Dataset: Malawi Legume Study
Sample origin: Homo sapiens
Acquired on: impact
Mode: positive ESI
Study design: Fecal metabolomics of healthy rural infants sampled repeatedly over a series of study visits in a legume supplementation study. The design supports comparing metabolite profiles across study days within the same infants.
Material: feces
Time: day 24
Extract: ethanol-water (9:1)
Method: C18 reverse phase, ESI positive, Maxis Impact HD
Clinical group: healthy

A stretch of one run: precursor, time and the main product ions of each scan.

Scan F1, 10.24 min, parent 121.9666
121.964 100
92.054 8
79.054 6

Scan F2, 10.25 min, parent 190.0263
172.089 5
151.122 7
150.106 9
148.009 14
147.010 28
146.084 7
145.034 8
135.095 6
133.072 6
125.071 6
107.056 6
105.002 8
104.973 7
104.008 65
87.977 100
84.045 7

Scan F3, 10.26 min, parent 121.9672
122.096 66
122.061 10
121.966 100
121.088 7

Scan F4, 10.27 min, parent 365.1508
363.239 14
363.205 13
363.155 18
305.194 7
305.132 13
296.868 10
284.172 9
268.161 9
251.152 8
226.952 82
217.150 10
214.135 8
162.997 15
158.965 100
123.046 9
105.003 7
90.977 50
87.042 9

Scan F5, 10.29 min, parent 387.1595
385.258 100
385.195 9
341.195 20
321.232 11
320.858 8
311.149 9
299.007 7
273.959 11
255.122 18
213.987 8
205.111 8
204.242 12
191.015 14
184.984 9
169.038 19
146.967 7
96.057 11
87.042 7

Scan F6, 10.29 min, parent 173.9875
173.987 100
135.105 63
135.049 50
134.072 54
132.083 40
130.067 60

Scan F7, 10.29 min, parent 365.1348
365.138 100
363.179 5
295.130 4
293.148 5
277.988 7
261.142 4
227.947 5
226.953 39
225.079 4
218.100 4
214.751 3
181.081 4
178.080 4
162.996 8
158.965 21
123.047 4
120.841 4
90.978 48

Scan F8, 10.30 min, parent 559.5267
557.411 39
557.338 54
556.366 51
551.803 31
544.577 43
531.601 33
516.322 42
497.808 37
497.281 44
452.741 38
365.181 33
354.895 31
325.178 35
319.156 39
286.254 31
260.960 45
158.967 100
157.119 36

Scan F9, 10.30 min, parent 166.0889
148.092 9
125.071 11
124.087 100
123.092 5
84.044 6

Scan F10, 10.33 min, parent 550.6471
547.358 96
535.378 49
385.046 65
348.989 76
327.207 100
325.157 49
323.108 45
321.138 47
309.143 53
298.352 76
295.160 58
251.118 45
246.079 91
243.949 56
204.065 47
186.009 51
157.103 55
140.066 51

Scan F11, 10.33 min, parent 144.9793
131.960 9
123.966 11
121.967 100

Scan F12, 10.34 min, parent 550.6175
547.353 88
509.235 68
469.006 52
411.666 56
368.942 70
343.219 100
312.993 76
301.178 64
298.020 54
229.150 86
227.087 54
226.954 96
200.120 56
183.912 70
169.038 62
148.009 82
101.072 66
87.047 54

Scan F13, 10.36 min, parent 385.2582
385.258 100
383.313 30
383.279 80
383.172 12
320.063 12
315.191 19
280.111 16
255.116 27
216.931 21
215.989 18
190.021 14
181.087 11
171.996 11
169.034 41
168.045 30
157.046 17
151.012 20
80.947 19

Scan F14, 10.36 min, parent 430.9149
429.280 44
428.313 11
413.227 6
372.976 6
366.203 5
361.969 6
361.138 6
301.142 6
267.161 9
226.953 100
226.860 6
221.015 6
198.013 5
158.964 40
123.084 6
115.065 6
90.975 19
85.081 7

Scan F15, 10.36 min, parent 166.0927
125.088 14
125.068 7
124.087 100
84.045 15

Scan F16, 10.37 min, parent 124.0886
124.087 100
83.060 2

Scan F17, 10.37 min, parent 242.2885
226.131 29
225.121 77
212.224 38
186.124 55
176.983 41
175.013 43
169.081 48
107.967 46
106.949 41
97.054 46
90.976 100
81.044 55

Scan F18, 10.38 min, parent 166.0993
166.099 100
125.082 7
124.087 73
122.068 3
107.062 4
84.047 5

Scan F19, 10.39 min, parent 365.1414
365.136 100
363.145 5
346.211 5
331.171 8
326.165 5
298.968 12
280.011 7
273.127 4
255.140 6
237.108 5
226.950 21
193.118 5
190.058 4
179.103 4
170.016 5
158.965 14
138.062 6
90.977 40

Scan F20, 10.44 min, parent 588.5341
588.542 100
585.521 10
496.899 16
495.892 10
494.904 17
494.852 11
387.189 10
368.953 14
329.163 13
321.924 15
277.133 10
275.134 10
235.964 14
233.027 10
230.017 11
216.923 11
191.004 10
137.063 10

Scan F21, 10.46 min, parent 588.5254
586.460 77
586.426 96
494.902 100
457.888 58
450.953 66
431.999 57
426.920 66
357.117 66
331.940 74
325.169 68
271.128 94
256.006 64
233.029 74
195.973 91
178.128 57
158.961 62
147.015 68
90.976 57

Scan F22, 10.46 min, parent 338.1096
338.105 100
281.163 6
278.088 6
270.984 9
233.135 6
210.082 9
209.075 8
201.979 7
193.085 8
190.019 7
181.082 7
178.099 8
172.994 8
169.027 7
147.097 6
132.986 8
107.965 5
82.945 7

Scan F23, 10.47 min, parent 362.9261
361.360 6
361.326 9
361.237 9
361.172 22
361.151 23
321.141 6
295.074 9
227.957 14
226.950 74
226.924 9
222.110 6
217.010 5
202.137 8
186.134 6
158.964 43
135.882 5
123.041 6
90.976 100

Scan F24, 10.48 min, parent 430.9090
429.288 48
428.312 14
428.244 9
376.068 4
374.088 5
295.903 4
286.983 6
228.954 5
226.951 100
192.829 5
174.995 5
158.962 22
118.126 5
90.976 16

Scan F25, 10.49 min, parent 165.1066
148.080 6
125.076 9
125.004 5
124.087 100
107.061 7
84.046 8

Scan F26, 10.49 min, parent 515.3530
515.354 100
513.221 8
512.997 6
512.531 6
458.303 5
408.174 5
400.953 5
400.913 6
399.931 7
331.951 7
313.204 5
311.131 5
269.138 5
255.111 6
212.975 8
191.018 5
175.955 8
107.973 7

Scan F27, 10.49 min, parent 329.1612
329.158 100
327.180 8
291.158 4
284.177 6
263.968 5
263.924 6
240.258 5
221.203 6
207.123 8
203.018 7
190.976 5
181.081 6
165.118 4
158.966 5
148.072 7
109.097 6
90.977 27
80.022 5

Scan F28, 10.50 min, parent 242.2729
213.984 51
199.100 41
195.971 65
186.089 63
183.179 41
173.986 100
172.977 53
128.973 41
109.901 39
107.967 43
90.973 53
86.107 43

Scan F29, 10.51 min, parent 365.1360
365.136 100
363.184 12
319.187 4
306.215 4
298.962 5
275.173 6
231.079 6
226.951 45
193.082 7
191.020 6
179.106 4
179.060 5
158.965 28
158.933 4
158.873 4
148.009 5
137.057 4
90.976 36

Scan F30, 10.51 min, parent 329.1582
329.154 100
327.211 8
327.184 8
327.148 7
286.979 8
261.089 7
240.977 7
226.946 8
209.881 10
190.047 6
176.082 7
175.026 6
162.995 7
158.964 23
137.062 7
91.055 7
90.976 19
87.039 9
